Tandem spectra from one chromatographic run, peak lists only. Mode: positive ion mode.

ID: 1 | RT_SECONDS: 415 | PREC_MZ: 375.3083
95.090 <278>
101.062 <193>
106.079 <55>
109.103 <333>
119.074 <177>
123.117 <82>
151.152 <55>
191.025 <61>
221.223 <136>
238.220 <60>
239.237 <207>
357.292 <1000>
358.263 <68>
358.303 <320>
359.300 <87>
//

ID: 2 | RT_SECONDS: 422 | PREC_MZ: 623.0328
248.976 <76>
269.936 <86>
287.941 <87>
289.943 <99>
331.953 <155>
351.945 <90>
393.970 <243>
413.971 <162>
415.971 <220>
455.984 <285>
457.988 <67>
475.994 <330>
477.993 <420>
540.003 <1000>
541.010 <193>
558.016 <403>
559.028 <85>
623.034 <971>
//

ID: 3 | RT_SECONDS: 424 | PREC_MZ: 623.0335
125.992 <83>
289.946 <86>
290.927 <85>
329.958 <70>
331.952 <75>
333.949 <60>
353.955 <65>
393.970 <236>
413.972 <118>
415.973 <222>
455.985 <199>
475.995 <207>
477.990 <489>
540.005 <986>
541.011 <121>
558.021 <312>
559.019 <76>
623.033 <1000>
//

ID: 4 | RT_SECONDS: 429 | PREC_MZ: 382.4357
101.118 <40>
109.103 <42>
130.161 <96>
159.096 <32>
219.146 <37>
277.132 <40>
336.379 <35>
380.259 <40>
382.440 <1000>
//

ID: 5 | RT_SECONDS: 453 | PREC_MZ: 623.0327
289.943 <139>
290.935 <84>
331.955 <110>
351.959 <104>
373.963 <97>
393.972 <311>
413.979 <182>
415.971 <186>
455.986 <217>
457.988 <78>
475.983 <250>
477.988 <344>
478.967 <76>
539.893 <67>
540.007 <1000>
541.009 <140>
558.020 <327>
623.032 <714>
//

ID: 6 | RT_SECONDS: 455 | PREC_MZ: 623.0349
125.992 <100>
204.973 <56>
245.940 <63>
311.933 <57>
329.952 <64>
331.949 <154>
351.963 <84>
393.969 <228>
413.977 <218>
415.965 <141>
455.981 <269>
457.977 <86>
475.996 <343>
477.992 <403>
540.006 <1000>
541.010 <140>
558.015 <225>
623.033 <952>
//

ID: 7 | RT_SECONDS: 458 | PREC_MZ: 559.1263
180.153 <45>
216.916 <55>
226.941 <45>
411.505 <47>
425.273 <66>
511.359 <44>
529.391 <42>
556.513 <68>
557.402 <59>
557.503 <43>
559.128 <1000>
//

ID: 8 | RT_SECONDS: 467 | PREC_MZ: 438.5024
138.121 <18>
142.097 <18>
167.057 <18>
167.993 <44>
186.221 <22>
214.260 <24>
242.291 <21>
325.271 <24>
337.271 <32>
351.287 <37>
393.272 <22>
393.325 <205>
394.285 <25>
394.334 <44>
399.282 <23>
436.273 <22>
436.307 <21>
438.502 <1000>
//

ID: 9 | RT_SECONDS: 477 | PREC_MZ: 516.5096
105.074 <41>
112.083 <39>
122.103 <39>
174.025 <39>
184.889 <33>
209.132 <34>
256.263 <41>
283.257 <33>
337.257 <39>
379.716 <36>
514.553 <35>
516.512 <1000>
//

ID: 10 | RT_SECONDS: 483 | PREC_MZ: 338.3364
95.088 <20>
219.204 <24>
256.188 <22>
256.263 <1000>
257.268 <236>
//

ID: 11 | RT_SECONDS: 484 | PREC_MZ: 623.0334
158.967 <73>
287.952 <68>
290.011 <79>
331.957 <86>
351.956 <124>
393.969 <271>
413.955 <118>
413.978 <137>
415.972 <113>
455.985 <166>
457.989 <95>
475.992 <189>
477.981 <514>
478.993 <109>
540.003 <1000>
541.002 <170>
558.021 <233>
623.031 <897>
//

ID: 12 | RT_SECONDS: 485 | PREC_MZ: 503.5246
139.080 <28>
184.887 <131>
196.072 <29>
388.324 <30>
444.460 <60>
460.264 <49>
500.419 <48>
500.514 <367>
501.377 <34>
501.521 <150>
503.528 <1000>
//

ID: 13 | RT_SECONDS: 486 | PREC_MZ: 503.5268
184.887 <174>
252.842 <50>
289.102 <47>
433.326 <53>
486.401 <47>
500.350 <48>
500.521 <617>
501.351 <49>
501.445 <51>
501.515 <213>
503.532 <1000>
//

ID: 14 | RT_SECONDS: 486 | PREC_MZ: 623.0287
216.925 <89>
289.947 <127>
331.957 <195>
351.959 <125>
353.957 <79>
373.954 <89>
393.976 <343>
395.966 <89>
413.972 <112>
415.973 <175>
455.986 <216>
475.989 <165>
477.995 <367>
539.905 <114>
540.007 <813>
540.997 <151>
558.023 <336>
623.031 <1000>
//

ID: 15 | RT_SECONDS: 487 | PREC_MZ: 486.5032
142.053 <27>
158.965 <43>
209.007 <27>
223.099 <26>
226.952 <25>
448.169 <25>
484.479 <44>
486.501 <1000>
//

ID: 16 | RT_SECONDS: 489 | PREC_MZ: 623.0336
226.952 <96>
291.929 <102>
292.920 <107>
331.940 <114>
393.978 <205>
395.971 <98>
413.980 <133>
415.976 <211>
455.982 <141>
457.982 <137>
475.998 <243>
477.983 <458>
478.996 <116>
540.005 <1000>
540.983 <98>
541.014 <102>
558.017 <243>
623.029 <938>
//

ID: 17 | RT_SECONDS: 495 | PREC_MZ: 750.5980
189.016 <28>
301.139 <133>
302.139 <24>
360.323 <20>
413.263 <1000>
414.269 <301>
415.267 <42>
//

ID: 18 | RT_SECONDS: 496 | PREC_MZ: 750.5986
171.011 <21>
184.071 <23>
189.018 <48>
301.138 <154>
302.144 <36>
413.164 <38>
413.263 <1000>
414.269 <229>
415.269 <56>
437.295 <23>
439.305 <26>
//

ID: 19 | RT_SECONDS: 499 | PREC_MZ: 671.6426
107.081 <55>
123.043 <50>
158.955 <56>
184.070 <116>
192.929 <52>
200.950 <132>
216.913 <48>
334.306 <1000>
335.310 <361>
336.306 <73>
360.320 <354>
361.319 <128>
362.347 <64>
592.473 <47>
669.586 <78>
//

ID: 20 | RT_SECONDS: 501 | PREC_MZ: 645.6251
106.961 <72>
140.073 <55>
227.179 <69>
242.955 <68>
255.120 <56>
305.241 <84>
334.309 <1000>
335.244 <55>
335.305 <243>
336.317 <91>
337.105 <74>
439.305 <92>
441.282 <55>
643.369 <59>
643.468 <108>
643.535 <57>
643.622 <79>
//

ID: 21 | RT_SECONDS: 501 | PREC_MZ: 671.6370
95.087 <51>
135.004 <62>
184.072 <164>
200.949 <189>
201.961 <49>
218.932 <54>
226.950 <185>
244.851 <50>
301.000 <47>
333.221 <47>
333.268 <53>
334.307 <1000>
335.287 <97>
360.325 <265>
361.323 <109>
418.323 <49>
640.310 <48>
669.464 <74>
//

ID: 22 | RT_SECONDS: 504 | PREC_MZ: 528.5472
97.099 <11>
158.969 <18>
169.099 <15>
190.920 <12>
200.952 <49>
228.107 <9>
321.858 <11>
472.384 <16>
472.482 <43>
487.310 <17>
525.504 <10>
526.525 <42>
528.548 <1000>
//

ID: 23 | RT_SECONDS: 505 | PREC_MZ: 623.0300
125.992 <104>
226.945 <131>
287.950 <110>
289.945 <100>
312.329 <139>
351.965 <132>
393.973 <276>
413.978 <181>
415.965 <188>
455.992 <161>
475.994 <370>
477.991 <451>
539.930 <197>
540.008 <1000>
541.009 <219>
558.015 <376>
620.529 <151>
623.032 <961>
//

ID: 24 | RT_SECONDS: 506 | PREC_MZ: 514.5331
184.891 <27>
185.884 <42>
189.084 <23>
226.947 <31>
247.131 <26>
256.267 <45>
283.276 <43>
305.289 <22>
375.224 <23>
387.222 <24>
475.258 <25>
475.320 <28>
511.492 <36>
512.274 <24>
512.465 <23>
512.517 <31>
514.529 <1000>
//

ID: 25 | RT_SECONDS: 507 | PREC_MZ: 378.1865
136.024 <35>
166.988 <81>
167.996 <1000>
168.991 <85>
169.969 <45>
169.991 <104>
178.027 <26>
378.190 <411>
//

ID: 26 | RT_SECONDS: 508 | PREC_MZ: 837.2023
146.982 <407>
158.966 <134>
184.073 <228>
206.049 <140>
226.949 <862>
362.924 <386>
378.925 <135>
421.328 <227>
441.299 <214>
442.299 <173>
652.595 <1000>
653.609 <416>
654.622 <262>
776.587 <797>
777.590 <324>
778.596 <221>
835.620 <331>
835.675 <313>
//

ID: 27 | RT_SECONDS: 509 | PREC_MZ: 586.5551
167.068 <63>
184.880 <61>
190.020 <49>
200.954 <57>
226.949 <51>
244.984 <100>
296.239 <52>
323.165 <49>
399.140 <49>
401.262 <55>
453.380 <59>
584.498 <81>
584.527 <100>
584.568 <76>
586.553 <1000>
//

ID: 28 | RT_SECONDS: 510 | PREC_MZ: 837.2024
146.984 <286>
158.962 <181>
184.076 <270>
226.952 <944>
294.934 <123>
362.927 <200>
420.345 <104>
421.321 <105>
430.907 <110>
441.299 <138>
652.603 <630>
653.596 <275>
654.607 <216>
776.590 <509>
777.592 <271>
778.613 <183>
835.661 <196>
837.202 <1000>
//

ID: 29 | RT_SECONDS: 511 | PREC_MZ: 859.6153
158.949 <33>
184.076 <157>
185.084 <41>
200.948 <69>
226.944 <62>
270.984 <36>
315.157 <54>
320.860 <47>
420.876 <31>
441.225 <118>
441.294 <1000>
442.223 <30>
442.267 <82>
442.299 <182>
443.319 <49>
454.843 <38>
466.544 <31>
857.178 <61>
//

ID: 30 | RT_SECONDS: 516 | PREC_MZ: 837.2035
146.980 <197>
158.961 <112>
184.072 <259>
200.950 <93>
226.950 <1000>
294.934 <85>
362.923 <213>
430.907 <138>
441.304 <106>
652.599 <563>
653.531 <101>
653.606 <214>
776.585 <318>
777.545 <219>
777.593 <173>
778.613 <226>
835.670 <128>
837.195 <683>
//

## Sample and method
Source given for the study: animalia
MS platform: maXis
Preparation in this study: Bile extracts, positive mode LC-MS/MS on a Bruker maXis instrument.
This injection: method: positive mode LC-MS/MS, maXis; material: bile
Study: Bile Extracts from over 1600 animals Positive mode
